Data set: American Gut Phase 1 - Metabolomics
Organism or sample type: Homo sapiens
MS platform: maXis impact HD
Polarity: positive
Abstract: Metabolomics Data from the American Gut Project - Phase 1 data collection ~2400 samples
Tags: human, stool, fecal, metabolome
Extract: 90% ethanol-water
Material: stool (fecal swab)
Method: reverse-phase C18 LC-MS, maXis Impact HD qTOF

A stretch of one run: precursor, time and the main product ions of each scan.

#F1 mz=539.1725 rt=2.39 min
119.0819 2
133.0812 2
177.0626 3
189.0890 2
195.0673 2
267.0803 2
337.0783 2
362.0460 2
382.4428 2
408.9923 2
419.2267 12
420.2245 3
421.0578 2
475.8470 2
491.2139 2
537.1629 2
537.2471 2
539.1750 100

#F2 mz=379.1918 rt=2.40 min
83.9966 7
135.0690 11
172.0874 7
197.1287 7
235.0757 7
243.9395 7
266.1141 7
285.1099 8
313.1385 7
331.1532 9
347.1719 9
349.0497 8
355.0599 8
361.1496 6
376.0210 9
377.1461 54
377.2499 9
379.1941 100

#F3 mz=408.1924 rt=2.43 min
194.2385 3
231.0901 3
233.1579 3
275.1127 4
291.1421 2
305.1546 3
306.1589 3
319.8629 3
339.2327 3
349.8122 2
361.9762 3
363.1586 11
365.1497 4
369.0611 3
383.9934 3
394.0016 3
406.1709 4
408.1917 100

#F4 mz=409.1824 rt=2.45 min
407.1885 100
409.1832 74

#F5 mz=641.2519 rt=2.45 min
89.0588 16
133.0855 21
156.0104 10
177.1112 12
271.0311 15
371.2269 100
372.2285 12

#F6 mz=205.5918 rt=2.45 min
98.0127 4
126.0448 13
128.9892 4
133.0515 4
137.0071 4
139.0516 24
140.0499 4
145.0169 23
148.0532 9
150.0335 4
161.0631 78
162.0643 9
163.0278 30
179.0222 6
181.0389 11
182.7855 5
183.0777 100
189.0453 11

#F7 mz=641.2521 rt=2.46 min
89.0593 20
133.0854 25
156.0110 11
177.1118 12
271.0307 16
371.2270 100
372.2302 15

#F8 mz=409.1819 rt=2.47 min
349.1826 9
407.1884 100
409.1836 30

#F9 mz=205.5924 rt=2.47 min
89.0613 5
126.0423 14
138.0494 6
139.0505 20
145.0155 19
148.0540 10
161.0639 47
163.0275 21
171.9888 7
174.0699 5
181.0390 9
181.1787 6
183.0777 100
189.0417 12

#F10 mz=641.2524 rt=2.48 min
89.0593 15
133.0865 19
156.0103 11
177.1123 11
271.0313 9
283.1731 4
371.2280 100
372.2289 21

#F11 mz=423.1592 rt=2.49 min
363.1642 15
421.1701 100
423.1573 54

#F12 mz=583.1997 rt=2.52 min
184.1817 4
194.9313 5
277.1021 4
287.1438 5
306.1073 4
309.9552 4
317.0802 7
333.0648 4
403.0794 4
441.2066 4
463.2506 33
464.2548 12
481.2576 7
482.2441 5
493.1876 4
532.3105 4
568.2606 8
583.1998 100

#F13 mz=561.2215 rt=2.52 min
120.0906 10
131.0851 12
175.0306 12
175.0960 9
230.9289 8
235.0995 8
258.9037 10
289.1588 9
295.1491 9
321.3755 8
381.0349 9
382.2672 9
395.0259 9
419.0866 8
445.8672 10
481.2663 100
482.2641 29
527.0276 11

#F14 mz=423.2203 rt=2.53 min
363.1621 13
391.1978 6
421.1703 100
423.2212 69

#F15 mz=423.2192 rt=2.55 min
131.0476 5
133.0875 5
212.9005 5
268.1032 4
313.9807 4
342.9445 4
352.8139 4
355.1844 4
363.0668 4
363.1709 7
364.1630 4
365.1701 5
381.8673 4
391.2035 7
402.9624 5
421.1704 40
421.2393 4
423.2218 100

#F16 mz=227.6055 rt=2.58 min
139.0522 6
145.0169 24
148.0637 5
152.0576 6
161.0632 49
163.0274 16
174.0747 6
181.0386 10
183.0779 57
189.0417 24
196.0860 6
205.0914 100
207.0538 28
225.0612 8

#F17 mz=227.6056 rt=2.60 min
100.9904 6
139.0508 13
140.0465 5
145.0213 8
146.0184 5
152.0582 12
161.0637 56
163.0268 14
171.1874 5
174.0710 17
181.0397 9
183.0773 65
186.9597 5
189.0430 15
205.0912 100
206.0965 6
207.0531 43
225.0608 7

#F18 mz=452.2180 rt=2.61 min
393.2099 62
394.2136 8
452.2179 100

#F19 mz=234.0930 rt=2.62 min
74.9738 7
98.9683 7
100.0278 8
116.9644 10
145.1039 7
146.0393 13
159.0497 8
161.0669 48
162.0676 12
174.0686 9
183.0746 32
185.1721 11
189.0442 20
204.0721 15
205.0113 7
205.0909 32
207.0595 14
234.0944 100

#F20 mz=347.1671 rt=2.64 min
89.0578 4
109.0997 3
122.0346 4
133.0840 2
165.1286 5
171.0608 3
206.0220 3
212.0792 3
219.0628 3
257.1111 3
275.8610 4
278.8816 4
287.1006 2
305.1236 6
334.8848 3
336.1041 3
345.1508 12
347.1687 100

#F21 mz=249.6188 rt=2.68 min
89.0590 4
139.0511 9
145.0171 17
161.0645 18
163.0252 7
174.0741 9
183.0773 12
189.0446 23
205.0912 23
207.0532 30
218.0980 6
227.1047 100
233.0699 30

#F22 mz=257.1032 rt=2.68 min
89.0586 18
116.9668 11
125.0280 12
132.9603 11
138.0301 17
147.0385 100
160.0461 41
160.9904 21
176.9799 12
182.0604 46
193.0134 14
204.0720 29
205.0143 27
219.0379 19
222.0225 27
231.0261 12
249.0422 27
257.1034 100

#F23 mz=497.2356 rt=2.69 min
495.2404 99
497.2361 100

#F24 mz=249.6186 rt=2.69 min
89.0597 9
139.0510 14
145.0168 15
148.0577 5
160.0555 5
161.0640 29
163.0269 31
174.0726 11
183.0777 33
189.0426 26
205.0904 44
207.0537 36
208.0544 5
218.0979 7
225.0648 10
227.1042 100
231.0645 5
233.0689 54

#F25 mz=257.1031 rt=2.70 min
89.0595 8
138.0312 20
147.0387 28
160.0448 16
161.0471 12
174.0711 9
176.9917 8
178.9978 13
182.0573 21
183.0786 8
203.0042 7
203.0731 8
204.0717 25
205.0145 16
205.0922 7
219.0290 10
249.0416 17
257.1034 100

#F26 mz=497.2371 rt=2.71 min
437.2354 11
495.2408 100
497.2377 20

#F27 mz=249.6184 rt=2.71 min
89.0589 7
100.9886 5
139.0515 13
145.0173 31
161.0654 31
163.0260 25
174.0730 16
179.0935 5
181.0371 9
183.0799 46
189.0444 22
190.0441 5
196.0836 25
205.0895 57
207.0552 47
208.0566 9
227.1035 100
233.0692 32

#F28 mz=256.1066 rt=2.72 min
98.0746 6
132.0346 6
138.0320 5
139.0517 9
148.0574 16
152.0569 10
161.0643 17
163.0273 11
183.0784 17
189.0484 6
196.0898 8
203.0739 7
204.0732 13
205.0930 20
222.0251 6
227.1040 15
249.0425 6
256.1073 100

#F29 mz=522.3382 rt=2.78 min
89.0592 44
133.0855 46
177.1116 22
221.1365 7
265.1631 5
271.1302 6
503.3061 100
504.3090 20
505.3120 5
520.3329 86
522.3394 5

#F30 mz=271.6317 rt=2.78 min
139.0489 8
145.0174 29
152.0578 6
161.0653 25
163.0255 18
174.0713 19
181.0390 9
183.0783 24
189.0444 24
196.0871 19
205.0905 16
207.0534 59
225.0647 6
227.1038 21
233.0683 41
249.1169 100
251.0802 43
259.0856 6

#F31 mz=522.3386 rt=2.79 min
89.0593 47
133.0853 49
177.1110 19
221.1379 6
271.1310 7
503.3058 100
504.3082 23
505.3119 5
520.3323 90
522.3361 5

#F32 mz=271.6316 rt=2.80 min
139.0545 11
143.0031 8
145.0160 22
161.0636 32
163.0286 37
174.0723 13
183.0796 33
189.0428 25
196.0877 22
205.0923 24
207.0513 57
218.0984 23
225.0628 9
227.1052 46
233.0676 52
249.1163 100
250.1207 9
251.0789 77

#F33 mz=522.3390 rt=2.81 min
89.0595 49
133.0855 49
177.1112 18
221.1380 6
503.3068 100
504.3096 23
505.3136 6
520.3329 96
522.3375 4

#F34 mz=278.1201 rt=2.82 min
138.0368 17
147.0424 15
159.0327 16
163.0260 15
168.0558 41
174.0686 18
182.0605 12
183.0757 33
205.0173 15
205.0904 11
207.0558 12
218.0989 23
227.1041 34
249.1127 15
251.0767 38
263.0545 11
270.1629 13
278.1220 100

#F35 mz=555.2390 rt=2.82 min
437.2330 5
495.2405 4
496.2418 6
553.2466 100
555.2409 61

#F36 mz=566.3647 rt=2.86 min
89.0591 35
133.0854 39
177.1112 16
221.1382 4
547.3323 66
548.3334 17
549.3353 4
564.3583 100
566.3641 6

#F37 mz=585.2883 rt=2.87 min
583.2947 48
585.2886 100

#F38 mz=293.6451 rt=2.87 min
145.0169 11
161.0648 11
163.0276 28
174.0734 9
183.0794 12
189.0420 24
196.0856 18
205.0927 11
207.0529 42
218.1000 11
227.1003 14
233.0682 32
240.1117 14
249.1177 25
251.0792 36
259.0841 7
271.1303 100
277.0942 42

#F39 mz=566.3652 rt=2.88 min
89.0593 40
133.0853 37
177.1112 15
221.1384 5
547.3324 66
548.3359 16
549.3411 4
564.3597 100
566.3643 5

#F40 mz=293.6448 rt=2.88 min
145.0154 23
161.0646 26
163.0274 26
174.0718 26
183.0753 16
189.0424 20
196.0868 22
205.0909 23
207.0532 75
218.0990 20
227.1039 20
233.0694 46
240.1096 16
249.1165 47
251.0791 69
271.1294 100
277.0988 44
278.0993 20

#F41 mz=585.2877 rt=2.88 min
525.2902 6
583.2930 100
585.2892 48

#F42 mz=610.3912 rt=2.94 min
89.0593 27
133.0854 31
177.1119 12
591.3583 46
592.3605 13
608.3855 100
610.3904 7

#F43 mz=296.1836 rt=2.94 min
80.0535 21
89.0592 100
90.0611 10
102.0673 34
107.0709 8
124.0785 20
133.0853 97
134.0868 7
146.0940 7
155.1012 20
164.1117 5
168.1053 6
175.0968 7
177.1107 41
178.1206 4
199.1278 5
221.1386 5
296.1826 7

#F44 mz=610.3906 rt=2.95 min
89.0593 34
133.0854 31
177.1116 11
221.1382 5
591.3586 47
592.3621 13
608.3855 100
610.3923 7

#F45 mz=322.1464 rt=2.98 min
89.0573 21
138.0329 11
147.0380 17
151.0637 16
160.0459 12
163.0602 8
188.1078 8
189.0455 10
190.0676 14
203.0859 13
204.0677 8
207.0513 15
233.0721 9
241.0574 8
249.1265 11
251.0819 30
284.1314 8
322.1467 100

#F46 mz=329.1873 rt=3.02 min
89.0593 100
90.0631 12
131.0680 4
133.0848 87
134.0881 16
144.0774 76
166.0885 51
173.0742 5
177.1117 35
188.1028 34
193.0664 4
210.1161 20
221.1381 16
222.1399 7
232.1276 4
287.1495 4

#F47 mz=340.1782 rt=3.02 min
89.0579 1
133.0856 1
144.0774 1
177.1075 1
199.0949 1
221.1370 1
251.0834 1
277.0989 1
329.6902 1
337.6716 2
338.1741 2
338.6674 1
340.1791 100

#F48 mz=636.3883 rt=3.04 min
87.0424 7
89.0593 96
90.0630 7
131.0692 8
133.0851 100
134.0877 11
175.0957 8
177.1123 54
178.1150 7
221.1373 20
265.1646 14
309.1921 10
327.2024 5
353.2167 8
441.2666 8
547.3318 6
591.3611 6
636.3882 48

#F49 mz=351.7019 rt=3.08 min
89.0595 100
133.0854 69
144.0764 68
166.0902 50
177.1114 28
188.1024 28
210.1160 9
221.1373 8
232.1314 5
283.1805 4

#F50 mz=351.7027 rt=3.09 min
87.0430 5
89.0589 100
90.0626 4
107.0707 4
133.0852 51
134.0866 7
144.0770 63
166.0897 71
177.1108 29
178.1148 5
188.1031 39
210.1165 18
217.1059 4
221.1406 11
265.1630 4
283.1782 8

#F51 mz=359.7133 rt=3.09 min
89.0593 100
133.0849 41
144.0771 38
166.0887 66
177.1114 48
188.1040 46
189.0445 19
207.0572 17
210.1150 38
221.1382 15
222.1482 10
232.1259 12
233.0686 15
240.1101 14
277.0929 24
315.1577 14
337.1666 17
351.2011 40

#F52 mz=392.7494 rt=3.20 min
80.0548 7
89.0596 100
102.0666 7
124.0815 10
133.0853 77
134.0889 7
144.0785 12
155.0997 26
166.0907 20
177.1118 67
188.1028 20
199.1253 13
221.1381 26
243.1536 8
265.1677 4
384.2355 12
384.7400 4
391.1930 15

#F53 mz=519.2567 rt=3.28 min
89.0610 3
94.0651 2
163.0288 2
166.1174 3
196.0528 2
250.0920 2
294.0978 3
299.1685 3
302.1483 3
400.2287 3
421.2128 3
463.7175 2
477.1277 3
487.2182 2
506.1201 2
517.1061 2
517.2391 4
519.2555 100

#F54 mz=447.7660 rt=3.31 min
89.0590 95
133.0865 100
144.0769 34
166.0918 70
177.1115 47
188.1039 45
189.0439 15
199.1257 20
210.1177 62
221.1343 21
232.1347 27
251.0850 13
254.1390 22
276.1513 15
305.1515 13
428.2633 13
439.2570 79
439.7559 22

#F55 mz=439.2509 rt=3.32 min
80.0569 9
87.0459 20
89.0604 62
90.0636 13
124.0781 24
133.0851 100
134.0880 10
144.0774 37
155.0978 19
166.0891 54
177.1122 35
188.1046 16
210.1135 15
221.1408 14
232.1297 13
265.1645 20
437.2348 19
439.2454 14

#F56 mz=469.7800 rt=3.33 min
89.0592 100
133.0849 74
134.0879 10
144.0773 35
166.0903 39
177.1110 44
188.1014 26
207.0586 7
221.1360 17
232.1274 21
276.1498 13
277.0941 11
283.1739 7
320.1811 8
450.2744 10
458.7875 9
461.2650 54
461.7653 21

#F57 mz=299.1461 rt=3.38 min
107.0490 7
137.1274 6
139.0085 6
168.0308 4
173.0979 5
182.0526 4
182.9896 5
198.0572 4
217.0727 3
256.0234 4
258.0032 6
261.0428 7
263.2355 6
264.0971 3
273.0375 3
295.0784 5
297.1344 4
299.1446 100

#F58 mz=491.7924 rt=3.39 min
89.0579 72
133.0850 100
144.0771 31
166.0911 74
177.1104 39
178.1125 11
188.1005 37
210.1179 17
221.1398 27
232.1297 26
243.1212 10
254.1393 18
276.1569 16
298.1705 10
469.2501 12
472.2913 10
483.2807 88
483.7833 34

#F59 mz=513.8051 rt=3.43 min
89.0592 100
90.0638 9
133.0849 71
134.0874 13
144.0764 14
166.0911 38
177.1124 58
188.1040 43
210.1149 36
221.1393 21
232.1310 23
243.1474 11
254.1431 14
276.1550 16
298.1690 8
503.3171 9
505.2934 50
505.7928 20

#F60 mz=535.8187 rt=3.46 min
89.0591 70
133.0855 100
144.0770 27
166.0894 23
177.1116 63
188.1050 14
210.1166 38
221.1389 18
233.0716 9
254.1432 21
276.1568 17
298.1686 16
516.3207 13
516.8140 11
524.8176 18
527.3077 56
527.8121 43
528.3067 11
